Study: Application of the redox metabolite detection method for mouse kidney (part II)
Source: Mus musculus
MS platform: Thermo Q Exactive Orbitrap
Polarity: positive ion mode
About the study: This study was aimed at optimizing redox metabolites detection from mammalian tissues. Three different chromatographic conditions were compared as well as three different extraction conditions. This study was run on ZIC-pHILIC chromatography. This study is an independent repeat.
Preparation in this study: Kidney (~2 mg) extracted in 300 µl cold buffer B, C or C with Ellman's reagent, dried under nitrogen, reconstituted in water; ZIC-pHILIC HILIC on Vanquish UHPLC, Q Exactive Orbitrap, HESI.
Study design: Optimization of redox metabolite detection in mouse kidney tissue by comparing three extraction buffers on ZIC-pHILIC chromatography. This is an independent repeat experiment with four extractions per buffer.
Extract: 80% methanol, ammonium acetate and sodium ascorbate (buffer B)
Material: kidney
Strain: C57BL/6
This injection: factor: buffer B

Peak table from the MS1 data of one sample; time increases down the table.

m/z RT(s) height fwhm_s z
233.149 628 2.4e5 13 -
277.139 628 2.2e5 15 -
235.092 628 1.6e5 20 -
512.056 628 1.6e5 9 -
309.166 628 1.5e5 11 -
207.972 628 1.2e5 9 -
436.143 628 1.2e5 9 -
337.160 628 1.0e5 11 -
278.987 628 9.9e4 11 -
253.008 628 9.6e4 22 -
221.000 628 9.2e4 9 -
275.171 628 9.1e4 11 -
271.140 628 7.8e4 11 -
534.039 628 7.4e4 9 -
321.129 628 7.3e4 39 -
203.988 628 7.0e4 9 -
372.213 628 5.9e4 9 -
245.038 628 5.4e4 15 -
421.322 628 5.0e4 24 -
158.118 628 4.9e4 35 -
178.123 628 4.7e4 52 -
182.190 628 4.2e4 11 -
109.101 628 3.7e4 11 -
254.175 628 3.5e4 15 -
262.150 631 1.9e5 13 -
241.985 631 1.3e5 17 -
431.166 631 1.3e5 11 -
383.105 631 1.1e5 13 -
364.001 631 9.7e4 9 -
257.124 631 8.7e4 13 -
205.022 631 8.7e4 11 -
347.229 631 7.7e4 11 -
364.994 631 6.9e4 11 -
300.080 631 6.1e4 9 -
353.207 631 5.3e4 9 -
238.180 631 4.9e4 15 -
489.398 631 4.8e4 30 -
295.101 631 4.5e4 9 -
201.964 631 4.4e4 17 -
343.012 633 1.2e5 11 -
349.135 633 1.2e5 15 -
352.114 633 9.6e4 15 -
278.098 633 9.3e4 15 -
343.934 633 5.2e4 9 -
302.171 633 5.0e4 9 -
176.165 633 4.8e4 17 -
290.171 633 4.5e4 13 -
545.461 633 4.1e4 20 -
185.117 633 3.9e4 22 -
273.253 633 3.8e4 13 -
220.004 635 3.5e5 13 -
261.156 635 3.2e5 15 1
284.080 635 2.6e5 15 1
284.197 635 2.2e5 145 -
424.065 635 2.1e5 11 -
446.047 635 1.9e5 11 -
286.176 635 1.9e5 15 -
120.966 635 1.7e5 17 -
444.961 635 1.6e5 11 -
424.987 635 1.2e5 11 -
305.949 635 1.0e5 15 -
347.948 635 8.6e4 15 -
221.077 635 7.9e4 9 -
349.073 635 7.5e4 35 -
375.927 635 7.3e4 11 -
256.094 635 6.9e4 35 -
179.982 635 6.6e4 17 -
136.931 635 6.2e4 22 -
179.991 635 6.2e4 17 -
248.088 635 5.7e4 24 -
384.150 635 5.7e4 13 -
122.027 635 5.4e4 13 -
232.169 635 4.8e4 37 -
189.123 635 4.8e4 13 -
426.048 635 4.6e4 9 -
564.920 635 4.5e4 9 -
226.159 635 4.4e4 20 -
314.123 635 4.2e4 9 -
397.909 635 4.2e4 9 -
223.064 635 4.0e4 30 -
209.059 635 3.9e4 9 -
425.044 635 3.8e4 9 -
179.064 635 3.7e4 13 -
147.080 635 3.5e4 22 -
283.967 637 4.0e5 15 -
263.124 637 2.4e5 20 -
243.027 637 1.6e5 35 -
321.952 637 1.4e5 17 -
246.061 637 1.1e5 15 -
325.160 637 1.0e5 17 -
423.900 637 8.8e4 13 -
422.979 637 8.6e4 9 -
271.105 637 8.2e4 28 -
434.143 637 7.6e4 11 -
473.905 637 7.4e4 11 -
253.118 637 7.4e4 15 -
403.926 637 7.3e4 11 -
177.958 637 6.2e4 22 -
169.134 637 6.1e4 44 -
479.908 637 6.1e4 13 -
305.109 637 5.3e4 11 -
115.095 637 4.8e4 28 -
185.154 637 4.0e4 26 -
401.918 639 1.1e5 13 -
521.878 639 8.2e4 13 -
402.056 639 7.7e4 9 -
430.862 639 7.5e4 15 -
299.970 639 7.2e4 11 -
381.944 639 7.1e4 13 -
195.968 639 6.8e4 15 -
354.867 639 6.1e4 11 -
457.927 639 5.9e4 13 -
495.886 639 5.8e4 11 -
218.984 639 4.8e4 20 -
256.263 639 3.9e4 41 -
222.113 639 3.7e4 13 -
294.206 639 3.6e4 9 -
335.074 641 1.7e5 15 -
283.019 641 1.5e5 20 -
336.139 641 8.1e4 22 -
436.866 641 6.6e4 15 -
452.844 641 6.6e4 15 -
360.884 641 5.9e4 11 -
275.934 641 5.4e4 13 -
177.091 641 4.7e4 11 -
332.885 641 4.3e4 9 -
145.050 641 3.9e4 9 -
139.075 641 3.7e4 26 -
550.218 641 3.6e4 15 -
631.150 644 2.8e5 15 1
262.907 644 2.3e5 20 -
380.858 644 1.7e5 17 -
240.925 644 1.3e5 17 -
300.892 644 1.2e5 37 -
176.962 644 9.9e4 28 -
414.884 644 8.0e4 13 -
653.132 644 6.9e4 11 -
263.053 644 6.7e4 11 -
158.922 644 4.7e4 15 -
382.866 644 4.6e4 9 -
129.091 644 4.3e4 37 -
212.165 644 4.3e4 15 -
183.102 644 3.9e4 9 -
278.269 644 3.8e4 15 -
226.128 646 2.1e5 22 -
333.177 646 1.4e5 15 -
304.150 646 6.3e4 15 -
297.144 646 5.5e4 9 -
380.241 646 4.9e4 41 -
250.188 646 4.9e4 22 -
178.036 646 4.9e4 24 -
318.123 646 4.7e4 11 -
183.138 646 4.4e4 11 -
182.190 646 3.5e4 11 -
268.102 648 3.8e5 24 -
459.116 648 3.7e5 13 1
223.075 648 2.8e5 15 -
380.112 648 2.8e5 13 1
383.229 648 2.1e5 17 1
522.203 648 1.2e5 20 -
312.116 648 1.1e5 13 -
230.096 648 1.0e5 9 -
176.103 648 5.9e4 30 -
304.186 648 5.3e4 13 -
496.971 648 5.1e4 9 -
211.169 648 5.0e4 39 -
198.112 648 4.8e4 17 -
481.098 648 4.1e4 9 -
156.102 648 3.6e4 9 -
324.059 650 3.7e5 30 -
274.176 650 2.7e5 15 -
260.160 650 2.6e5 15 -
527.159 650 2.0e5 17 -
237.016 650 1.8e5 13 -
414.971 650 1.2e5 20 -
301.017 650 1.2e5 22 -
377.113 650 1.2e5 11 -
398.994 650 1.1e5 17 -
289.176 650 1.1e5 11 -
322.999 650 6.8e4 22 -
464.912 650 5.4e4 17 -
464.144 650 5.3e4 57 -
394.012 650 5.2e4 15 -
123.117 650 5.2e4 22 -
436.953 650 5.0e4 22 -
241.116 650 4.6e4 9 -
365.011 650 4.6e4 11 -
256.263 650 4.4e4 9 -
371.101 650 4.0e4 11 -
261.037 650 3.8e4 15 -
128.071 650 3.5e4 9 -
257.089 652 4.2e5 15 -
233.149 652 2.2e5 17 -
561.193 652 2.2e5 15 1
313.029 652 1.9e5 13 -
273.037 652 1.8e5 15 -
260.044 652 1.7e5 22 -
275.171 652 1.5e5 17 -
244.066 652 1.4e5 22 -
300.075 652 1.3e5 15 -
246.985 652 1.2e5 15 -
372.952 652 1.1e5 30 -
316.994 652 9.5e4 24 -
244.079 652 8.0e4 20 -
386.993 652 7.8e4 22 -
308.127 652 7.4e4 13 -
302.071 652 7.4e4 17 -
734.570 652 6.7e4 50 -
279.072 652 6.4e4 17 -
411.074 652 5.4e4 9 -
317.150 652 5.0e4 17 -
314.147 652 4.5e4 30 -
509.039 652 4.3e4 11 -
219.026 654 2.3e5 17 -
279.112 654 1.6e5 15 -
469.050 654 1.3e5 15 -
346.041 654 1.1e5 17 -
453.198 654 1.1e5 13 -
226.056 654 8.9e4 26 -
268.967 654 7.2e4 24 -
427.040 654 7.0e4 11 -
205.082 654 6.9e4 13 -
112.051 654 5.8e4 20 -
391.102 654 5.6e4 9 -
309.015 654 4.8e4 15 -
482.997 654 4.7e4 13 -
525.017 654 4.6e4 11 -
226.159 654 4.4e4 9 -
325.063 654 4.2e4 13 -
235.128 654 4.1e4 9 -
411.062 654 4.0e4 9 -
813.684 654 3.5e4 17 -
411.114 657 1.9e5 17 -
257.124 657 1.6e5 17 -
246.145 657 1.2e5 28 -
399.081 657 9.6e4 17 -
281.030 657 9.5e4 15 -
261.121 657 9.2e4 135 -
226.180 657 7.7e4 298 -
315.095 657 6.1e4 11 -
261.144 657 6.0e4 13 -
116.071 657 5.0e4 54 -
330.166 657 4.7e4 9 -
225.196 657 4.2e4 28 -
408.974 657 3.9e4 9 -
374.063 657 3.7e4 15 -
174.992 657 3.6e4 13 -
258.145 659 3.5e5 17 -
422.036 659 3.3e5 15 -
508.004 659 3.2e5 20 -
307.026 659 1.6e5 20 -
529.972 659 1.5e5 22 -
181.008 659 1.4e5 35 -
400.147 659 1.3e5 15 -
311.164 659 1.1e5 253 -
562.155 659 9.3e4 15 -
746.303 659 8.7e4 26 -
338.976 659 8.6e4 22 -
273.144 659 8.2e4 13 -
130.086 659 7.6e4 57 -
144.066 659 7.6e4 30 -
237.028 659 7.5e4 17 -
243.032 659 7.1e4 17 -
255.101 659 5.7e4 9 -
293.134 659 5.4e4 26 -
351.067 659 5.2e4 13 -
371.316 659 5.1e4 43 -
333.334 659 4.4e4 9 -
139.075 659 3.8e4 9 -
391.182 659 3.6e4 9 -
589.045 661 3.2e5 15 1
253.118 661 2.5e5 15 -
611.027 661 1.5e5 13 -
147.113 661 1.1e5 41 -
259.010 661 1.0e5 22 -
221.998 661 9.5e4 13 -
323.011 661 9.0e4 22 -
424.041 661 8.6e4 15 -
654.062 661 7.9e4 15 -
426.992 661 7.1e4 13 -
368.122 661 6.7e4 13 -
570.999 661 6.0e4 15 -
490.124 661 5.8e4 20 -
303.047 661 5.3e4 17 -
304.161 661 4.5e4 20 -
215.164 661 4.5e4 9 -
185.117 661 3.5e4 9 -
506.099 663 1.8e5 17 -
271.140 663 5.0e4 13 -
212.212 663 4.2e4 20 -
275.100 663 4.0e4 9 -
104.103 665 1.1e5 11 -
274.975 665 7.4e4 33 -
177.051 665 5.9e4 13 -
277.180 665 5.3e4 17 -
137.046 665 5.1e4 15 -
483.182 665 4.8e4 11 -
115.964 665 4.7e4 11 -
332.005 665 4.3e4 22 -
489.398 665 4.3e4 11 -
195.968 668 6.2e4 41 -
538.084 668 5.9e4 11 -
115.095 668 5.2e4 22 -
332.999 668 3.9e4 9 -
250.086 668 3.9e4 11 -
189.149 668 3.7e4 15 -
305.182 670 1.6e5 15 -
405.162 670 1.5e5 15 -
402.077 670 1.5e5 13 -
347.167 670 1.2e5 13 -
288.155 670 1.0e5 13 -
90.091 670 9.5e4 43 -
290.146 670 8.3e4 15 -
727.123 670 7.2e4 9 -
141.051 670 6.2e4 24 -
140.126 670 5.0e4 70 -
101.060 670 4.9e4 35 -
104.078 670 4.7e4 11 -
239.149 670 4.7e4 9 -
111.117 670 4.5e4 11 -
179.064 670 4.5e4 15 -
188.129 670 4.2e4 28 -
374.063 670 3.7e4 11 -
152.056 672 2.6e5 15 -
408.029 672 2.2e5 15 -
403.171 672 2.1e5 13 -
104.103 672 1.9e5 13 -
334.124 672 1.4e5 17 -
506.007 672 1.2e5 15 -
402.022 672 9.0e4 11 -
247.165 672 8.2e4 13 -
442.043 672 7.9e4 17 -
307.150 672 7.5e4 28 -
136.931 672 6.2e4 48 -
464.025 672 6.0e4 11 -
443.039 672 5.9e4 11 -
392.288 672 5.5e4 256 -
265.179 672 5.5e4 20 -
280.105 672 4.8e4 68 -
244.191 672 4.8e4 20 -
611.185 672 4.4e4 22 -
330.336 672 4.3e4 17 -
333.177 672 4.2e4 9 -
163.112 672 3.9e4 17 -
220.178 672 3.7e4 13 -
170.118 672 3.5e4 9 -
372.545 674 3.3e5 15 2
745.086 674 3.0e5 15 -
221.153 674 6.2e4 50 -
118.086 674 6.1e4 48 -
166.107 674 5.5e4 33 -
253.180 674 5.3e4 92 -
310.169 674 4.8e4 17 -
191.111 674 3.5e4 9 -
766.065 676 1.5e5 15 -
348.140 676 1.4e5 17 -
399.224 676 8.3e4 13 -
203.007 676 8.1e4 48 -
234.144 676 7.6e4 15 -
127.039 676 7.1e4 9 -
131.118 676 5.0e4 46 -
371.101 676 4.8e4 20 -
97.991 678 3.4e5 670 -
105.104 678 1.8e5 28 -
283.019 678 1.8e5 15 -
187.000 678 1.7e5 22 -
278.063 678 1.2e5 11 -
104.136 678 1.0e5 15 -
261.155 678 9.6e4 20 -
225.016 678 8.2e4 11 -
208.982 678 7.3e4 15 -
152.071 678 6.8e4 98 -
317.149 678 6.6e4 20 -
185.165 678 6.4e4 33 -
416.374 678 6.2e4 96 -
243.026 678 6.1e4 13 -
125.096 678 5.1e4 57 -
305.001 678 5.1e4 13 -
149.060 678 4.7e4 30 -
211.200 678 4.3e4 39 -
230.140 678 4.0e4 65 -
104.115 678 3.7e4 9 -
137.096 678 3.6e4 9 -
104.103 681 3.7e5 11 -
483.015 681 3.4e5 15 1
471.060 681 1.9e5 13 -
104.079 681 1.1e5 13 -
342.091 681 8.2e4 11 -
431.102 681 8.1e4 13 -
465.051 681 7.8e4 11 -
504.997 681 7.4e4 13 -
306.129 681 6.8e4 15 -
227.100 681 6.8e4 13 -
230.964 681 6.1e4 15 -
380.241 681 5.9e4 232 -
365.105 681 5.0e4 24 -
139.075 681 4.9e4 28 -
330.073 681 4.3e4 15 -
222.112 681 3.5e4 11 -
746.096 682 2.9e5 15 1
